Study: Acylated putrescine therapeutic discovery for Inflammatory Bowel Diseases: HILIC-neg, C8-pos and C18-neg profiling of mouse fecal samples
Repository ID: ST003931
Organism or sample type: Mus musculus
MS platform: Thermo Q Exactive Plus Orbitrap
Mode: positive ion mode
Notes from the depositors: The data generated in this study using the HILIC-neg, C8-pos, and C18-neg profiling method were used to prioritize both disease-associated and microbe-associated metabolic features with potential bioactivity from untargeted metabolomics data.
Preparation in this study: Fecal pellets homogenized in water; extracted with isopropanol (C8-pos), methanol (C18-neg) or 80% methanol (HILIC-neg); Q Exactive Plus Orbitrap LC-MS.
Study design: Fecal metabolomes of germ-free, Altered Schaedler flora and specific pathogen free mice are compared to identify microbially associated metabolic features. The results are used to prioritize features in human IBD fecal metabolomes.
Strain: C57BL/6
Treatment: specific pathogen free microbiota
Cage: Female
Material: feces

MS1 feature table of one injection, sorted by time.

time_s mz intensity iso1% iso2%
274 422.324 3.2e5 - -
275 483.344 1.3e6 - -
275 678.479 1.2e6 38 12
275 400.342 7.5e5 26 -
275 722.505 6.3e5 40 -
275 465.297 4.3e5 - -
275 766.531 4.1e5 47 -
275 419.277 3.8e5 - -
275 237.075 1.1e6 - -
275 449.154 7.0e5 - -
275 592.433 3.6e5 - -
275 363.289 6.1e5 23 -
275 322.274 5.6e5 25 -
275 238.067 4.7e5 - -
276 385.271 4.3e5 29 -
276 400.261 4.1e5 - -
276 401.269 1.0e6 29 -
276 484.348 4.3e5 - -
276 423.250 3.4e5 31 -
276 344.316 1.2e6 23 -
276 418.295 4.0e5 27 -
276 710.442 3.8e5 43 -
276 326.305 3.2e5 25 -
276 309.240 4.1e5 17 -
277 498.364 1.5e6 17 -
277 492.405 4.9e5 - -
277 328.357 3.6e5 29 -
278 251.047 1.7e6 13 -
278 608.931 4.7e5 38 -
278 630.442 3.8e5 73 -
279 586.416 8.3e5 61 -
279 608.429 6.1e5 29 -
279 334.235 4.1e5 20 -
279 343.295 3.2e5 26 -
279 329.279 6.7e5 20 -
279 455.313 4.3e5 32 -
279 346.331 4.2e5 29 -
279 379.284 1.3e6 26 -
279 564.403 1.2e6 57 -
280 542.390 1.2e6 56 -
280 520.376 8.1e5 55 -
280 295.227 5.8e5 24 -
280 498.865 6.3e5 - -
280 443.315 4.1e5 - -
280 261.221 7.0e5 - -
280 269.247 6.1e5 - -
281 335.258 6.3e5 - -
281 445.331 4.1e5 31 -
281 462.357 1.2e6 - -
281 428.324 6.3e5 - -
281 387.205 5.3e5 - -
282 635.466 1.5e6 38 11
282 630.511 1.0e6 34 -
282 229.216 9.6e5 14 -
282 671.537 5.5e5 39 -
282 634.473 3.7e5 - -
282 341.209 1.9e6 20 7
282 334.295 1.8e6 21 -
282 360.291 1.4e6 - -
282 351.231 8.8e5 27 -
282 452.284 4.6e5 26 -
282 476.373 4.2e5 28 -
282 653.477 3.9e5 54 -
282 243.232 3.6e5 - -
282 344.279 3.5e5 - -
282 457.239 3.4e5 29 -
282 384.259 3.3e5 - -
282 409.331 5.1e5 - -
282 345.279 5.1e5 - -
282 463.361 4.1e5 29 -
282 359.295 3.8e5 - -
282 427.266 3.8e5 - -
282 392.288 3.7e5 - -
282 329.249 3.7e5 - -
282 393.222 3.5e5 31 -
282 625.501 1.2e6 42 -
283 332.316 1.4e6 23 -
283 384.311 7.3e5 - -
283 345.237 6.0e5 - -
283 250.086 4.0e5 25 -
283 247.242 1.6e6 26 -
283 301.273 6.9e5 24 -
283 536.338 6.6e5 - -
283 379.238 8.3e5 35 -
283 227.200 4.2e5 - -
284 350.303 3.9e5 27 -
284 415.284 3.7e5 - -
284 478.293 4.2e5 - -
285 569.339 4.7e5 34 -
285 456.332 4.1e5 - -
285 426.357 7.9e5 34 -
285 610.502 3.5e5 40 -
285 467.279 3.5e5 - -
285 527.316 4.6e5 - -
285 688.520 3.9e5 37 -
286 275.258 1.5e6 22 -
286 479.313 5.1e5 44 -
286 337.201 1.8e6 18 -
286 600.468 1.0e6 34 8
286 523.245 6.9e5 33 -
286 511.286 4.8e5 31 -
286 558.379 4.0e5 42 -
286 292.284 3.8e5 - -
286 644.494 5.5e5 47 -
287 556.442 1.9e6 31 -
287 336.311 1.8e6 20 4
287 319.284 1.7e6 18 -
287 363.310 1.5e6 21 5
287 472.363 7.5e5 - -
287 542.325 5.8e5 - -
287 407.337 5.0e5 - -
287 505.325 5.0e5 - -
287 428.337 7.9e5 34 -
287 351.250 6.8e5 20 -
287 311.256 4.8e5 19 -
287 487.339 3.5e5 33 -
287 329.269 3.5e5 - -
288 358.241 1.6e6 22 5
288 363.196 4.0e5 - -
288 324.230 3.9e5 - -
288 593.523 3.6e5 42 -
288 399.358 7.6e5 28 -
288 659.462 3.3e5 73 -
289 365.305 8.2e5 27 -
289 312.362 5.1e5 26 -
289 387.287 3.2e5 - -
289 615.437 7.0e5 32 -
289 637.450 5.5e5 74 -
289 594.427 3.4e5 - -
290 571.411 1.1e6 68 -
290 593.424 1.0e6 61 -
290 481.329 7.5e5 35 -
290 615.939 5.6e5 - -
290 549.398 6.5e5 74 -
291 527.385 7.2e5 26 -
291 238.067 4.6e5 - -
291 237.075 1.1e6 - -
291 449.154 6.5e5 - -
291 527.887 4.3e5 - -
292 410.374 8.1e5 24 -
293 518.322 1.9e6 28 5
293 501.355 6.7e5 - -
294 314.342 1.2e6 21 -
294 454.293 1.0e6 24 -
294 336.251 5.0e5 - -
294 296.219 7.6e5 - -
294 443.350 3.4e5 28 -
294 457.329 1.9e6 31 -
294 408.345 7.8e5 25 -
294 417.336 4.8e5 25 -
295 285.221 3.3e5 - -
295 393.300 4.0e5 24 -
296 280.263 7.7e5 21 -
296 376.319 1.6e6 - -
296 242.248 7.1e5 18 -
297 268.263 3.3e5 21 -
297 417.278 3.9e5 26 -
298 374.363 5.1e5 - -
298 392.313 4.9e5 - -
298 701.514 4.1e5 - -
298 403.305 3.5e5 - -
298 281.247 1.3e6 18 -
298 334.295 9.4e5 16 -
298 411.327 5.5e5 - -
298 457.295 4.3e5 - -
298 509.271 3.8e5 42 -
298 526.431 1.1e6 - -
298 397.310 1.0e6 - -
298 421.273 1.0e6 23 -
298 738.532 9.9e5 - -
298 775.600 9.4e5 44 -
298 265.252 5.8e5 24 -
298 693.527 3.6e5 - -
298 614.484 3.3e5 35 -
298 412.390 3.2e5 - -
298 438.394 3.2e5 37 -
299 309.279 8.0e5 26 -
299 430.389 7.3e5 27 -
299 666.470 6.3e5 78 -
299 733.577 6.1e5 - -
299 748.590 6.0e5 51 -
299 504.316 5.4e5 33 -
299 327.290 4.6e5 30 -
299 731.543 9.9e5 57 13
299 416.318 3.2e5 29 -
299 439.236 8.1e5 - -
299 445.253 6.1e5 25 -
299 507.224 5.0e5 - -
299 482.405 1.8e6 - -
299 394.244 8.7e5 - -
299 644.458 7.9e5 78 -
299 622.946 7.1e5 44 -
299 380.275 4.5e5 - -
299 453.252 4.0e5 - -
300 556.406 6.0e5 - -
300 570.458 5.1e5 - -
300 600.933 7.8e5 - -
300 401.267 4.6e5 - -
300 527.435 3.6e5 - -
300 435.287 3.5e5 30 -
